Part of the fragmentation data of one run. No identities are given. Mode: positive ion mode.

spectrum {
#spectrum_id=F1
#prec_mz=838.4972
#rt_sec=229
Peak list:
184.0645[14%]
184.0816[14%]
653.5250[7%]
653.5645[7%]
838.4943[100%]
}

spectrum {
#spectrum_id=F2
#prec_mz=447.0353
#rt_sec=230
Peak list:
73.0503[3%]
85.1013[5%]
95.0809[3%]
183.1449[8%]
189.0104[3%]
205.9779[3%]
205.9920[3%]
210.9976[3%]
234.2803[3%]
235.0121[100%]
235.0423[2%]
237.1107[3%]
256.9917[3%]
447.0395[30%]
}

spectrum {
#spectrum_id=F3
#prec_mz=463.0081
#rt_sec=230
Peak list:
235.0121[12%]
250.9788[100%]
331.0378[4%]
341.0322[4%]
342.0009[4%]
463.0127[16%]
}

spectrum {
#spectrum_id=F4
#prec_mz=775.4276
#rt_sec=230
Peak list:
447.0513[50%]
638.3436[50%]
697.4333[50%]
697.4630[100%]
716.3564[100%]
716.3752[50%]
753.4575[100%]
753.5115[50%]
}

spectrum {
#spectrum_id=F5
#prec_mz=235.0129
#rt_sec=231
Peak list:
43.0174[33%]
75.0540[67%]
84.0507[33%]
86.0268[67%]
88.0207[33%]
100.0173[67%]
114.0446[33%]
120.0061[100%]
121.0737[33%]
145.0340[33%]
179.1054[33%]
189.0200[67%]
205.9738[33%]
}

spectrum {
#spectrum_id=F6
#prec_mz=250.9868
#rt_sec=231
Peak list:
46.0621[33%]
59.0514[100%]
72.0831[33%]
98.9786[67%]
130.9980[33%]
137.0740[33%]
}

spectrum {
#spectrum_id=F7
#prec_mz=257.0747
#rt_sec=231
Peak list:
167.0428[100%]
}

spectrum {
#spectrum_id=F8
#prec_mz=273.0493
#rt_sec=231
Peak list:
85.0301[100%]
86.0281[33%]
134.0635[100%]
152.0728[100%]
176.0867[33%]
255.1613[33%]
}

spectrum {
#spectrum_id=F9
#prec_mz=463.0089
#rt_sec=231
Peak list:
76.0249[3%]
235.0057[12%]
235.0164[3%]
250.9832[100%]
341.0219[3%]
342.0190[3%]
}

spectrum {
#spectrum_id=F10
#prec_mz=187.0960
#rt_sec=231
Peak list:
81.0504[100%]
85.0210[33%]
103.0301[33%]
104.0468[67%]
}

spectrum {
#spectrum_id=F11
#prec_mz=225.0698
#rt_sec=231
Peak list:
56.9655[15%]
81.0643[31%]
82.0657[31%]
109.0771[15%]
153.0447[31%]
179.0621[15%]
225.0700[100%]
}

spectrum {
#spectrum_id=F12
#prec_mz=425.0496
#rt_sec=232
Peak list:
88.0193[3%]
149.0707[3%]
152.0762[3%]
180.0959[3%]
191.0365[3%]
191.0481[3%]
234.2823[3%]
235.0099[100%]
289.0836[3%]
310.0282[3%]
320.0093[3%]
335.0330[3%]
379.0438[3%]
425.0452[13%]
}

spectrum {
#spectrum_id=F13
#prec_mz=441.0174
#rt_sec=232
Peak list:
184.0645[12%]
204.9907[12%]
250.9898[100%]
251.0031[35%]
305.0405[12%]
326.0048[23%]
351.0356[23%]
395.0191[46%]
395.0386[12%]
411.9884[35%]
412.0169[23%]
}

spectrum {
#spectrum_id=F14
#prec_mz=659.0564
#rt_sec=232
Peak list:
133.0809[6%]
235.0034[6%]
235.0249[6%]
447.0333[100%]
459.2646[6%]
469.0096[12%]
659.0617[33%]
}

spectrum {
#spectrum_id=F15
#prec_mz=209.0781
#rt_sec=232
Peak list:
67.0546[100%]
95.0480[100%]
138.0777[100%]
}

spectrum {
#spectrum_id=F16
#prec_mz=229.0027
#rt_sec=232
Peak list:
57.9358[33%]
97.9885[33%]
139.0188[33%]
165.0021[33%]
183.0935[100%]
}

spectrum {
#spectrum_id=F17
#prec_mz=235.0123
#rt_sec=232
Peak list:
86.0111[25%]
100.0158[25%]
120.0030[100%]
129.0159[25%]
131.9889[25%]
159.0638[25%]
179.1128[25%]
189.0219[50%]
201.0145[25%]
205.9858[25%]
235.0099[75%]
}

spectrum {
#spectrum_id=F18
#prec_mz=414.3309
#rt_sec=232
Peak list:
84.0829[67%]
129.1053[67%]
130.0827[100%]
147.1042[67%]
184.0741[33%]
186.1216[67%]
188.0571[33%]
189.0624[33%]
204.1346[67%]
211.2037[33%]
414.3249[100%]
}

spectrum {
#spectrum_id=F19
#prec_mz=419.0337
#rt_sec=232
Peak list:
86.0072[26%]
86.0894[13%]
155.0049[13%]
184.0626[39%]
184.0779[64%]
185.0802[13%]
212.1012[13%]
228.9998[100%]
235.0120[13%]
239.0729[26%]
256.1340[13%]
285.0551[13%]
304.0155[13%]
331.1143[13%]
375.0464[26%]
}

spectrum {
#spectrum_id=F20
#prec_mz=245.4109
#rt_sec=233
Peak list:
58.9931[25%]
85.0327[50%]
88.0167[25%]
112.0515[100%]
113.0473[50%]
167.0374[25%]
}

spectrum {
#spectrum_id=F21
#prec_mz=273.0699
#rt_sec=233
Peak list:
134.0603[75%]
149.0725[50%]
150.0538[50%]
152.0711[100%]
153.0726[25%]
154.0739[25%]
175.0682[25%]
176.0961[75%]
219.0750[25%]
221.0783[25%]
222.0844[25%]
}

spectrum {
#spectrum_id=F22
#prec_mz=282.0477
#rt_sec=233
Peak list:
150.9692[100%]
}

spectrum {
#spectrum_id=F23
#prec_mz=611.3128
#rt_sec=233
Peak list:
147.0634[11%]
351.2754[11%]
351.3070[11%]
355.0597[11%]
356.0613[11%]
611.3195[100%]
}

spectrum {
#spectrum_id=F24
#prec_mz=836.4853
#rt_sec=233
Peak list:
184.0723[18%]
646.0641[2%]
651.5261[7%]
651.5799[2%]
777.3976[2%]
818.4539[2%]
818.4901[2%]
833.8262[2%]
833.8911[2%]
836.4780[100%]
}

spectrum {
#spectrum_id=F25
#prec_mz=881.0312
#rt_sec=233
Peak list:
611.0971[33%]
653.0334[33%]
668.9694[33%]
690.9838[33%]
697.3926[33%]
836.4373[33%]
836.4902[100%]
}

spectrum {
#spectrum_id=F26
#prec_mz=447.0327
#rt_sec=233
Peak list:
183.1507[4%]
235.0100[100%]
447.0336[18%]
}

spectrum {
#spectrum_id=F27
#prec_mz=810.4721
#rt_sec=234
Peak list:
184.0647[12%]
625.5174[4%]
723.4713[4%]
807.9351[4%]
810.4654[100%]
}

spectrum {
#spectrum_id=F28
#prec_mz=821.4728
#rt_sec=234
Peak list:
304.1187[10%]
435.1989[10%]
435.2253[10%]
530.2854[10%]
548.3047[31%]
574.3313[21%]
601.3127[10%]
619.3297[52%]
619.3646[21%]
631.1710[10%]
662.3853[10%]
672.3610[21%]
690.3966[65%]
690.4225[41%]
803.4518[21%]
810.4494[21%]
810.4814[21%]
821.4839[100%]
}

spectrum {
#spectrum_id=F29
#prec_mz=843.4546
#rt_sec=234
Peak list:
409.2324[3%]
840.8608[5%]
843.4666[100%]
}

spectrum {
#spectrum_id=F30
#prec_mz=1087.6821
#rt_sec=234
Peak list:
1084.2540[67%]
1084.2864[100%]
}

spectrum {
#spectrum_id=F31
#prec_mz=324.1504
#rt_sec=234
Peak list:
102.0512[33%]
154.0460[100%]
253.1094[67%]
253.1273[33%]
259.9763[33%]
}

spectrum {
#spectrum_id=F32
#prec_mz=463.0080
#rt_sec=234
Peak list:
217.1305[12%]
245.1405[24%]
250.9811[100%]
250.9967[49%]
342.0140[12%]
463.0068[12%]
}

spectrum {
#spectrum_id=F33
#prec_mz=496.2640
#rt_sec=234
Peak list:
89.0547[33%]
184.0780[33%]
283.1747[33%]
311.2520[100%]
311.2768[67%]
}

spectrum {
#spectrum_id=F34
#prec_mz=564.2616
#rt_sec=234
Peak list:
223.9732[33%]
341.2815[33%]
341.3075[67%]
341.3153[33%]
421.2848[33%]
459.2018[100%]
459.2319[33%]
477.2045[33%]
477.2352[67%]
534.2180[33%]
534.2504[33%]
546.2437[33%]
}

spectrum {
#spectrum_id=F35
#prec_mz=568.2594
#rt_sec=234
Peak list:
463.2276[100%]
481.2065[80%]
481.2497[80%]
}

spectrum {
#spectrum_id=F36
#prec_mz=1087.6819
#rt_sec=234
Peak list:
1069.7047[1%]
1084.1987[1%]
1084.2404[1%]
1084.2681[1%]
1084.3004[1%]
1087.6948[100%]
}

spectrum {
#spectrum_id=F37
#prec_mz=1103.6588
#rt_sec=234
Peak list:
1085.4437[2%]
1087.6393[6%]
1087.6532[8%]
1087.7087[12%]
1087.7644[2%]
1087.7737[2%]
1100.1973[2%]
1100.2998[2%]
1103.6538[100%]
}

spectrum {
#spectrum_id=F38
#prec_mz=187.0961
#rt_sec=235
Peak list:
57.0377[50%]
72.0855[100%]
81.0454[100%]
83.0604[50%]
85.0301[100%]
104.0383[50%]
131.0865[50%]
}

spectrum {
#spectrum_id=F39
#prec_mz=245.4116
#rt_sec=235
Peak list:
55.0495[33%]
84.0804[33%]
85.0275[100%]
87.0412[33%]
112.0456[100%]
113.0429[67%]
113.0533[100%]
142.0424[33%]
155.0785[33%]
}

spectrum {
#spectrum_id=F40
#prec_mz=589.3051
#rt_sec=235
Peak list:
341.3127[18%]
518.2873[18%]
589.3027[100%]
}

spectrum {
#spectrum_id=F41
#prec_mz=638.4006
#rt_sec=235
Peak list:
184.0685[100%]
361.2668[25%]
}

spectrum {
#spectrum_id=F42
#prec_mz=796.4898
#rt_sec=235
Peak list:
184.0628[24%]
184.0723[12%]
796.4846[100%]
796.5005[24%]
}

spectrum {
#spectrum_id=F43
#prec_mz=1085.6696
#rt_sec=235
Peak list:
1085.4946[15%]
1085.5270[15%]
1085.6705[100%]
1085.7632[14%]
1085.7863[15%]
}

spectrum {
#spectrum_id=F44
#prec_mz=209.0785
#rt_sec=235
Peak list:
148.0448[100%]
}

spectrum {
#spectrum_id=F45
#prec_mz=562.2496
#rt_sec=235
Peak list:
339.2777[20%]
457.1983[80%]
457.2163[100%]
475.1805[20%]
475.2295[40%]
532.2157[40%]
532.2416[20%]
532.2676[20%]
}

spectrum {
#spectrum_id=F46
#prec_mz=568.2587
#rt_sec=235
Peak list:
463.2214[100%]
463.2607[16%]
481.2125[62%]
481.2465[62%]
538.2039[16%]
}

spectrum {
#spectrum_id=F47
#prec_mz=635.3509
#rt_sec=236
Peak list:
319.2960[25%]
393.3398[100%]
481.3698[25%]
635.3506[25%]
}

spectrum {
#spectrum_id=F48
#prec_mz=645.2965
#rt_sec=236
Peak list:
282.9997[12%]
286.9756[23%]
287.0041[12%]
459.3070[12%]
465.2348[23%]
645.2999[100%]
}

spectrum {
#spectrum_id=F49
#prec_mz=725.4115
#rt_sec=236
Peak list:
184.0608[50%]
184.0761[100%]
524.3479[25%]
638.3685[25%]
647.4399[50%]
665.1512[25%]
666.4855[75%]
681.4167[25%]
681.4571[25%]
723.1575[25%]
}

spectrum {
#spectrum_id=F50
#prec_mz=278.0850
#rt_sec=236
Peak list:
46.0649[100%]
155.0645[100%]
235.0746[100%]
}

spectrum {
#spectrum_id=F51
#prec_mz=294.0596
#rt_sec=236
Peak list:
60.0523[50%]
86.0659[50%]
122.0234[100%]
162.0677[50%]
266.0907[50%]
294.0579[50%]
}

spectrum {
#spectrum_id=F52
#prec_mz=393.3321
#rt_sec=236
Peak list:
69.0682[50%]
70.0609[50%]
77.0391[50%]
83.0808[50%]
95.0864[50%]
97.0961[50%]
120.0800[50%]
147.1247[50%]
149.0176[50%]
229.1254[50%]
244.1470[50%]
245.1140[50%]
280.1348[100%]
287.1494[50%]
}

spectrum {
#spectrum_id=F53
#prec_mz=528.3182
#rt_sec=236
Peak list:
70.0621[33%]
88.0378[100%]
97.0975[33%]
107.0511[67%]
155.0067[67%]
157.0111[33%]
267.2588[33%]
341.2892[67%]
341.2996[67%]
341.3359[33%]
342.2946[67%]
342.3206[67%]
343.3015[100%]
343.3327[33%]
395.0389[33%]
423.2511[33%]
423.2800[67%]
455.0974[33%]
}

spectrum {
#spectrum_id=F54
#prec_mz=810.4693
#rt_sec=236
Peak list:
125.0031[2%]
184.0703[18%]
208.0057[3%]
625.5103[2%]
736.3563[2%]
751.3569[2%]
807.9310[2%]
810.4692[100%]
}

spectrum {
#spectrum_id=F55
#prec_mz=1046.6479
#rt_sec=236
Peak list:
114.9031[3%]
810.4333[3%]
810.4692[6%]
810.5173[3%]
1043.3772[3%]
1043.4091[3%]
1046.6525[100%]
}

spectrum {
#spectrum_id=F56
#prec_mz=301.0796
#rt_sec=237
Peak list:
70.0680[31%]
84.0533[83%]
85.0275[100%]
98.0525[20%]
98.0581[10%]
136.0886[20%]
141.1093[10%]
144.1047[10%]
151.0883[10%]
151.0987[10%]
152.0780[20%]
152.0866[10%]
163.0908[10%]
169.1032[31%]
169.1141[20%]
170.0456[10%]
181.1120[10%]
256.1027[10%]
}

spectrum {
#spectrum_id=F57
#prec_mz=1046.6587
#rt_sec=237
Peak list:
1043.3453[2%]
1046.6660[100%]
}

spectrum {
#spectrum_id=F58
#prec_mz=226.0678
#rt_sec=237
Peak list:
79.0464[100%]
120.0477[100%]
}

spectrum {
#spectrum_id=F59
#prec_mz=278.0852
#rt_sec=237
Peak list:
214.1383[100%]
238.1028[100%]
}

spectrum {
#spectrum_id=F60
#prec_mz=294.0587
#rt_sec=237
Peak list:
44.0484[50%]
86.0568[50%]
122.0265[100%]
}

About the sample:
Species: Homo sapiens
Mass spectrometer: ABI Sciex 6600 TripleTOF
Study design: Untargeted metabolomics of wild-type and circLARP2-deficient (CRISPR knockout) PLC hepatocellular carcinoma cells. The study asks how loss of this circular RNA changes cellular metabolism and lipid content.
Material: Cultured cells
Strain: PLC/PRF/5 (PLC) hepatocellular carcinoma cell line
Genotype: wild type
This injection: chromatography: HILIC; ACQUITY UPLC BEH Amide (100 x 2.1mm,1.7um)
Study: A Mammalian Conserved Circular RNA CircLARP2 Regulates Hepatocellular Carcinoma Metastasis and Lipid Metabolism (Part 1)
